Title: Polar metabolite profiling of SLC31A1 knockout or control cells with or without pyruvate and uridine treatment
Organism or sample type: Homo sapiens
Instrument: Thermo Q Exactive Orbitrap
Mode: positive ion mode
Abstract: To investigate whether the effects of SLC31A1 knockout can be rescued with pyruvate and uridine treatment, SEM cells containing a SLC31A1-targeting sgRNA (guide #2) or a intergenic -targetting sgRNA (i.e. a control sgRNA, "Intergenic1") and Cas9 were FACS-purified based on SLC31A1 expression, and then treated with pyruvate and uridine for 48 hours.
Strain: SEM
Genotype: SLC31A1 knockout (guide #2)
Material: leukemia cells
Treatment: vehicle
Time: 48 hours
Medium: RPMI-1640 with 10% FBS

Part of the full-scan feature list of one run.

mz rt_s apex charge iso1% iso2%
176.092 251 8.6e4 - - -
216.123 251 3.4e4 - - -
230.248 251 2.8e4 - - -
117.085 253 4.2e5 - - -
210.133 253 7.2e4 - - -
306.081 253 5.9e4 - - -
347.107 253 5.0e4 - - -
113.023 253 3.5e4 - - -
243.050 253 3.1e4 - - -
246.097 254 4.6e4 - - -
403.004 254 4.3e4 - - -
576.003 254 4.3e4 - - -
262.201 254 4.2e4 - - -
338.341 254 3.6e4 - - -
394.287 254 3.6e4 - - -
110.060 254 2.9e4 - - -
256.966 255 4.1e4 - - -
774.628 255 3.8e4 - - -
150.063 255 2.9e4 - - -
243.097 255 2.6e4 - - -
90.547 257 2.0e5 - - -
846.896 257 1.5e5 - - -
830.902 257 1.0e5 - - -
90.546 257 6.5e4 - - -
278.086 257 5.2e4 - - -
791.555 257 3.5e4 - - -
283.174 257 2.6e4 - - -
355.064 257 2.6e4 - - -
442.036 258 1.0e5 - - -
128.034 258 6.7e4 - - -
414.223 258 6.6e4 - - -
315.122 258 6.0e4 - - -
319.019 258 5.3e4 - - -
449.979 258 3.9e4 - - -
735.568 258 3.9e4 - - -
330.117 258 3.8e4 - - -
216.106 258 3.6e4 - - -
492.985 258 3.4e4 - - -
242.066 258 3.3e4 - - -
724.522 258 3.2e4 - - -
184.108 258 3.2e4 - - -
287.087 258 3.0e4 - - -
154.073 258 3.0e4 - - -
218.138 260 6.1e4 - - -
782.561 260 4.3e4 - - -
281.099 260 3.7e4 - - -
154.044 260 2.9e4 - - -
123.040 260 2.7e4 - - -
274.092 261 6.2e4 - - -
194.085 261 3.0e4 - - -
245.065 261 2.8e4 - - -
159.113 261 2.8e4 - - -
178.050 261 2.7e4 - - -
115.086 263 3.2e4 - - -
184.060 264 8.6e4 - - -
193.143 264 3.4e4 - - -
149.064 266 6.5e4 - - -
184.097 266 6.4e4 - - -
180.065 266 4.2e4 - - -
264.078 266 3.0e4 - - -
482.403 266 3.0e4 - - -
414.041 267 1.0e5 - - -
210.043 267 3.5e4 - - -
245.095 267 3.1e4 - - -
796.614 267 3.0e4 - - -
285.107 267 2.9e4 - - -
810.033 269 1.3e5 - - -
810.050 269 1.3e5 - - -
414.050 269 7.7e4 - - -
212.103 269 3.7e4 - - -
223.060 269 2.9e4 - - -
336.023 270 3.4e4 - - -
186.149 272 3.1e4 - - -
187.180 275 2.0e5 - - -
217.070 275 7.1e4 - - -
704.572 275 3.3e4 - - -
158.117 276 1.6e5 - - -
229.154 276 5.0e4 - - -
256.081 276 3.7e4 - - -
176.070 276 3.5e4 - - -
377.164 276 2.6e4 - - -
187.108 278 8.0e4 - - -
545.036 278 4.0e4 - - -
146.117 278 3.7e4 - - -
233.113 278 3.3e4 - - -
192.138 278 3.1e4 - - -
230.113 278 3.0e4 - - -
664.454 278 3.0e4 - - -
277.200 278 2.6e4 - - -
262.092 279 8.9e4 - - -
205.070 279 6.1e4 - - -
118.065 279 5.5e4 - - -
176.105 279 4.3e4 - - -
103.054 282 3.9e4 - - -
166.079 282 2.7e4 - - -
221.113 284 1.2e5 - - -
103.039 284 4.1e4 - - -
572.082 285 4.1e4 - - -
157.170 285 3.6e4 - - -
232.101 285 3.0e4 - - -
544.033 287 1.3e5 - - -
217.140 287 1.0e5 - - -
140.079 287 5.5e4 - - -
178.118 287 4.1e4 - - -
129.109 287 3.7e4 - - -
169.085 287 3.2e4 - - -
243.061 287 3.0e4 - - -
114.072 287 2.6e4 - - -
198.076 287 2.6e4 - - -
414.033 288 2.8e5 - - -
128.107 288 3.2e4 - - -
121.069 288 2.8e4 - - -
159.157 288 2.6e4 - - -
90.547 289 7.1e4 - - -
207.113 289 4.2e4 - - -
128.101 291 3.1e5 - - -
183.076 291 1.8e5 - - -
142.050 291 1.6e5 - - -
379.970 291 1.2e5 - - -
111.081 291 1.1e5 - - -
414.049 291 7.7e4 - - -
176.105 291 6.9e4 - - -
152.107 291 6.1e4 - - -
413.951 291 5.7e4 - - -
158.090 291 5.5e4 - - -
315.174 291 3.8e4 - - -
150.027 291 3.1e4 - - -
492.985 291 2.9e4 - - -
174.112 291 2.6e4 - - -
200.055 291 2.6e4 - - -
414.041 292 9.6e4 - - -
418.007 292 8.7e4 - - -
90.218 292 7.9e4 - - -
199.116 292 5.3e4 - - -
90.219 292 5.0e4 - - -
144.175 292 2.8e4 - - -
277.200 292 2.8e4 - - -
288.107 292 2.7e4 - - -
118.065 295 7.3e4 - - -
190.086 295 3.3e4 - - -
128.101 297 2.4e5 - - -
131.049 297 3.1e4 - - -
135.055 297 2.8e4 - - -
132.102 300 1.8e5 - - -
90.108 301 2.5e5 - - -
396.978 301 9.8e4 - - -
103.500 301 8.7e4 - - -
417.996 301 8.2e4 - - -
413.787 301 6.9e4 - - -
350.985 301 4.8e4 - - -
90.217 301 4.0e4 - - -
395.993 301 3.0e4 - - -
202.493 301 2.8e4 - - -
380.963 303 6.6e4 - - -
294.226 303 3.2e4 - - -
90.330 303 2.7e4 - - -
202.107 304 1.2e5 - - -
214.032 304 3.7e4 - - -
229.043 304 3.3e4 - - -
240.086 306 5.4e4 - - -
156.138 306 2.6e4 - - -
413.781 307 8.3e4 - - -
124.021 307 4.8e4 - - -
311.178 307 4.1e4 - - -
245.095 307 3.6e4 - - -
414.229 309 9.7e4 - - -
413.959 309 7.2e4 - - -
288.071 309 3.6e4 - - -
112.021 309 3.6e4 - - -
810.003 310 1.3e5 - - -
337.030 312 1.9e5 1 26 -
454.053 312 5.5e4 - - -
226.132 312 3.2e4 - - -
275.076 313 2.6e5 1 13 -
304.065 313 8.2e4 - - -
309.126 313 7.7e4 - - -
413.774 313 6.1e4 - - -
166.050 313 3.7e4 - - -
193.143 313 3.4e4 - - -
371.313 313 3.1e4 - - -
198.087 315 9.3e4 - - -
403.003 315 7.5e4 - - -
242.066 315 7.0e4 - - -
286.055 315 5.1e4 - - -
355.064 315 3.7e4 - - -
142.086 315 2.7e4 - - -
431.091 316 3.0e5 1 24 -
271.038 316 1.3e5 - - -
148.097 316 1.3e5 - - -
169.973 316 6.9e4 - - -
398.975 316 5.1e4 - - -
414.234 316 4.0e4 - - -
215.139 316 3.8e4 - - -
336.023 316 3.4e4 - - -
259.044 316 3.2e4 - - -
136.076 316 3.1e4 - - -
146.060 316 2.6e4 - - -
287.095 316 2.6e4 - - -
438.058 318 3.6e5 - - -
697.014 318 1.4e5 1 36 19
